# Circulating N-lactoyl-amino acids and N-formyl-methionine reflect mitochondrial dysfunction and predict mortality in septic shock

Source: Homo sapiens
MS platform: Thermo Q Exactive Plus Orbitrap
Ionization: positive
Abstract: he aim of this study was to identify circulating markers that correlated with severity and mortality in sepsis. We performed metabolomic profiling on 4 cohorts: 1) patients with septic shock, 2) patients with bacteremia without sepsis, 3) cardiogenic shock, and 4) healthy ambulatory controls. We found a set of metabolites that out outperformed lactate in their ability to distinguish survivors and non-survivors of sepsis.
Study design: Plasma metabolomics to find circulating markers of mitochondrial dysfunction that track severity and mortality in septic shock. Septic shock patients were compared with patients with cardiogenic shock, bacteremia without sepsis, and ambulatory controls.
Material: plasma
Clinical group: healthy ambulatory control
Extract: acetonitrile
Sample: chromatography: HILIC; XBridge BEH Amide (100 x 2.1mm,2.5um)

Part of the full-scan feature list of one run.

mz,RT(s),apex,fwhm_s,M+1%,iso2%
217.159,219,2.2e5,6,-,-
553.058,219,1.7e5,21,-,-
79.228,219,1.5e5,14,-,-
129.055,219,1.5e5,12,-,-
289.041,219,1.3e5,21,-,-
150.055,219,1.2e5,7,-,-
79.006,219,1.2e5,7,-,-
607.058,219,1.1e5,20,-,-
79.450,219,1.1e5,7,-,-
660.064,219,1.1e5,7,-,-
605.061,219,1.0e5,21,-,-
283.007,219,1.0e5,9,-,-
83.049,219,9.6e4,12,-,-
279.134,219,9.2e4,6,-,-
447.050,219,9.1e4,7,-,-
119.085,219,8.5e4,31,-,-
341.044,219,8.2e4,16,-,-
107.049,219,8.0e4,11,-,-
872.076,219,7.6e4,17,81,-
630.421,219,7.4e4,7,-,-
646.179,219,7.4e4,5,-,-
319.073,219,7.3e4,11,-,-
337.050,219,6.9e4,16,-,-
159.076,219,6.6e4,17,-,-
301.139,219,6.3e4,10,-,-
78.784,219,5.2e4,20,-,-
419.551,219,4.3e4,9,-,-
95.024,219,4.1e4,31,-,-
251.039,219,3.9e4,14,-,-
129.066,221,9.4e5,7,6,-
247.108,221,8.3e5,5,13,-
147.076,221,7.9e5,6,5,-
136.076,221,6.5e5,6,-,-
499.056,221,5.4e5,12,-,-
497.059,221,4.3e5,15,-,-
707.075,221,2.9e5,26,-,-
83.060,221,2.5e5,31,-,-
332.243,221,2.4e5,10,16,-
503.050,221,2.2e5,9,-,-
552.059,221,2.2e5,22,-,-
721.054,221,2.0e5,25,-,-
366.111,221,2.0e5,7,19,-
171.076,221,2.0e5,7,-,-
101.071,221,1.8e5,10,-,-
219.113,221,1.4e5,5,-,-
495.062,221,1.4e5,19,-,-
232.043,221,1.3e5,17,-,-
324.134,221,1.2e5,6,-,-
550.062,221,1.1e5,27,-,-
92.057,221,1.1e5,6,-,-
551.061,221,1.0e5,25,-,-
658.066,221,9.7e4,7,-,-
91.052,221,9.2e4,4,-,-
452.044,221,8.2e4,12,-,-
505.047,221,7.3e4,7,-,-
88.063,221,7.0e4,21,-,-
170.045,221,6.9e4,5,-,-
79.672,221,6.4e4,16,-,-
656.068,221,6.0e4,19,-,-
412.305,221,5.0e4,5,-,-
518.213,221,4.7e4,7,-,-
723.052,221,4.0e4,20,-,-
71.037,221,3.9e4,15,-,-
449.047,221,3.7e4,14,-,-
224.092,222,6.7e5,6,12,-
266.116,222,3.1e5,7,-,-
207.113,222,2.4e5,10,-,-
126.022,222,2.3e5,7,-,-
127.050,222,2.3e5,12,-,-
114.055,222,2.2e5,14,-,-
182.081,222,2.1e5,7,-,-
292.157,222,2.0e5,10,14,-
76.039,222,1.9e5,14,-,-
205.064,222,1.5e5,7,-,-
178.086,222,1.5e5,7,-,-
168.032,222,1.1e5,7,-,-
349.085,222,1.1e5,6,-,-
144.982,222,1.1e5,29,-,-
128.045,222,9.7e4,16,-,-
302.123,222,9.4e4,6,-,-
166.086,222,7.7e4,12,-,-
158.081,222,6.1e4,16,-,-
377.159,222,5.6e4,5,-,-
132.065,222,5.5e4,16,-,-
395.169,222,5.1e4,5,-,-
81.070,222,4.8e4,15,-,-
206.067,222,4.7e4,20,-,-
154.050,222,4.4e4,10,-,-
198.043,222,4.3e4,9,-,-
271.227,222,4.2e4,24,-,-
219.174,222,4.2e4,12,-,-
876.069,222,4.0e4,20,-,-
112.076,222,3.7e4,39,-,-
311.548,222,3.7e4,20,-,-
145.069,222,3.7e4,12,-,-
170.117,223,9.2e5,6,-,-
280.190,223,4.2e5,11,17,-
188.128,223,2.9e5,6,-,-
203.048,223,2.2e5,4,-,-
142.123,223,2.0e5,6,-,-
160.097,223,1.8e5,5,-,-
123.055,223,1.8e5,16,-,-
183.065,223,1.5e5,5,-,-
221.190,223,1.4e5,5,-,-
111.044,223,1.3e5,14,-,-
186.112,223,1.3e5,5,-,-
310.128,223,1.2e5,6,-,-
217.107,223,1.1e5,6,-,-
124.112,223,1.1e5,5,-,-
246.124,223,1.1e5,10,-,-
204.087,223,1.1e5,10,-,-
120.011,223,1.0e5,22,-,-
141.066,223,9.5e4,15,-,-
301.118,223,8.0e4,16,-,-
165.055,223,7.3e4,5,-,-
168.102,223,7.3e4,8,-,-
146.081,223,7.1e4,5,-,-
110.035,223,7.1e4,10,-,-
236.095,223,7.0e4,5,-,-
174.076,223,6.7e4,5,-,-
190.107,223,6.5e4,13,-,-
203.179,223,6.0e4,5,-,-
127.075,223,5.8e4,12,-,-
167.107,223,5.0e4,10,-,-
113.060,223,4.8e4,13,-,-
139.075,223,4.7e4,13,-,-
123.044,223,4.5e4,8,-,-
109.101,223,4.2e4,27,-,-
173.081,223,4.2e4,11,-,-
157.072,223,4.0e4,11,-,-
74.096,224,4.8e5,12,-,-
125.071,224,2.2e5,26,-,-
182.048,224,2.0e5,5,-,-
272.185,224,1.9e5,8,-,-
170.970,224,1.5e5,6,-,-
181.072,224,1.4e5,11,-,-
97.076,224,9.3e4,12,-,-
294.135,224,9.1e4,5,-,-
204.123,224,9.0e4,6,-,-
187.071,224,7.4e4,7,-,-
500.285,224,7.3e4,7,-,-
270.134,224,6.1e4,12,-,-
125.096,224,5.8e4,6,-,-
268.102,224,5.8e4,11,-,-
81.033,224,4.5e4,17,-,-
154.038,224,4.0e4,7,-,-
160.060,224,3.9e4,5,-,-
85.028,225,2.0e5,5,-,-
186.076,225,2.0e5,11,-,-
255.097,225,1.8e5,6,-,-
361.166,225,1.0e5,7,-,-
344.139,225,5.8e4,5,-,-
230.102,225,5.6e4,17,-,-
238.107,225,5.6e4,10,-,-
282.134,225,5.2e4,6,-,-
293.098,225,4.7e4,7,-,-
190.144,225,4.7e4,10,-,-
95.060,225,3.9e4,41,-,-
174.112,227,7.1e5,6,8,-
271.092,227,4.4e5,7,14,-
196.060,227,3.6e5,12,9,-
430.295,227,3.1e5,6,26,-
448.305,227,3.0e5,6,25,-
483.342,227,1.4e5,6,-,-
102.066,227,1.1e5,10,-,-
341.134,227,9.9e4,5,-,-
175.071,227,9.6e4,7,-,-
324.108,227,7.0e4,9,-,-
131.058,227,6.0e4,5,-,-
229.155,227,5.6e4,5,-,-
156.102,227,5.4e4,12,-,-
148.075,227,5.2e4,5,-,-
253.128,227,4.3e4,6,-,-
466.316,228,7.0e5,7,30,5
364.196,228,3.6e5,6,17,-
254.220,228,3.4e5,7,-,-
285.083,228,3.3e5,6,-,-
150.112,228,3.1e5,6,-,-
153.127,228,1.7e5,7,-,-
135.117,228,1.7e5,11,-,-
347.170,228,1.4e5,6,-,-
412.284,228,1.4e5,6,-,-
323.171,228,1.3e5,18,-,-
184.060,228,1.2e5,6,-,-
311.149,228,1.2e5,5,-,-
252.125,228,1.1e5,10,-,-
256.224,228,1.1e5,7,-,-
107.086,228,1.1e5,10,-,-
488.298,228,9.4e4,7,-,-
187.096,228,7.5e4,10,-,-
95.086,228,6.4e4,26,-,-
183.076,228,6.2e4,15,-,-
202.050,228,6.0e4,11,-,-
416.155,228,6.0e4,5,-,-
500.202,228,5.6e4,6,-,-
127.087,228,5.4e4,49,-,-
393.223,228,5.3e4,9,-,-
126.055,228,5.3e4,17,-,-
286.140,228,4.9e4,6,-,-
329.159,228,4.6e4,5,-,-
